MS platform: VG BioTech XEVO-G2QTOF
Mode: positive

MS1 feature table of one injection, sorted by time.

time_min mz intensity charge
6.22 436.256 9.3e2 -
6.22 1023.509 4.9e2 -
6.22 1004.477 4.8e2 -
6.22 567.242 3.7e2 -
6.23 1120.456 5.0e2 1
6.23 107.088 4.0e2 -
6.23 1156.492 3.8e2 -
6.23 1041.521 9.3e2 -
6.23 1059.499 7.7e2 -
6.23 614.302 6.0e2 -
6.23 389.247 5.6e2 1
6.23 615.302 4.4e2 -
6.23 285.185 4.3e2 -
6.23 267.175 9.8e2 -
6.23 1021.503 9.8e2 -
6.23 607.191 6.2e2 -
6.23 1119.466 6.2e2 -
6.23 535.226 5.6e2 -
6.23 437.258 4.0e2 -
6.24 1003.485 1.1e3 -
6.24 1140.473 8.5e2 -
6.24 607.200 7.2e2 -
6.24 515.211 1.1e3 -
6.24 425.272 6.4e2 -
6.24 587.272 3.9e2 1
6.26 553.243 9.4e2 -
6.27 614.295 4.6e2 -
6.27 533.210 5.8e2 -
6.27 1139.460 4.1e2 -
6.27 515.209 4.3e2 -
6.28 607.205 6.1e2 -
6.28 1059.538 4.8e2 -
6.28 1055.511 4.6e2 -
6.28 549.207 4.9e2 -
6.28 600.302 4.1e2 -
6.28 505.192 7.8e2 -
6.29 112.019 6.0e2 -
6.29 1137.467 5.4e2 -
6.29 363.126 4.4e2 -
6.30 567.236 3.8e2 -
6.31 549.217 7.9e2 -
6.32 435.256 3.7e2 -
6.33 567.224 4.6e2 -
6.34 551.238 3.9e2 -
6.34 506.309 5.4e2 -
6.34 534.348 4.1e2 -
6.35 509.180 4.0e2 -
6.35 453.262 8.1e2 -
6.35 285.185 1.1e3 1
6.36 267.173 4.8e2 -
6.36 453.263 7.0e2 -
6.37 293.213 4.2e2 -
6.37 153.128 3.9e2 -
6.38 158.002 4.9e2 -
6.38 613.307 5.3e2 1
6.39 433.234 3.8e2 1
6.39 504.296 1.1e3 -
6.39 452.253 4.3e2 -
6.40 283.171 6.8e2 -
6.40 433.237 5.8e2 -
6.40 452.245 3.8e2 -
6.41 533.226 3.9e2 -
6.41 532.330 5.8e2 1
6.41 469.261 6.8e2 1
6.41 525.223 4.3e2 1
6.42 169.086 5.2e2 -
6.42 451.248 6.8e2 -
6.43 516.213 8.7e2 1
6.43 533.232 4.1e2 -
6.43 158.003 5.5e2 -
6.44 153.128 3.8e2 -
6.44 533.222 4.6e2 1
6.46 112.018 1.0e3 -
6.48 439.283 6.9e2 -
6.49 169.976 4.3e2 -
6.50 417.242 4.4e2 -
6.50 172.105 5.7e2 -
6.50 535.249 5.5e2 -
6.51 535.231 8.8e2 -
6.51 517.233 4.2e2 1
6.51 267.174 1.0e3 -
6.52 535.236 7.4e2 -
6.52 437.266 6.2e2 -
6.52 455.278 9.9e2 1
6.52 553.246 6.6e2 -
6.53 535.244 5.1e2 -
6.53 125.096 5.3e2 -
6.53 437.259 4.6e2 -
6.53 471.276 9.2e2 -
6.54 454.269 4.5e2 -
6.54 488.294 3.9e2 1
6.57 158.003 5.9e2 -
6.57 488.304 4.7e2 -
6.57 283.171 6.1e2 -
6.58 169.978 4.3e2 -
6.58 110.020 4.2e2 -
6.59 184.986 3.8e2 -
6.60 139.988 4.3e2 -
6.62 90.506 4.0e2 -
6.64 283.170 4.2e2 -
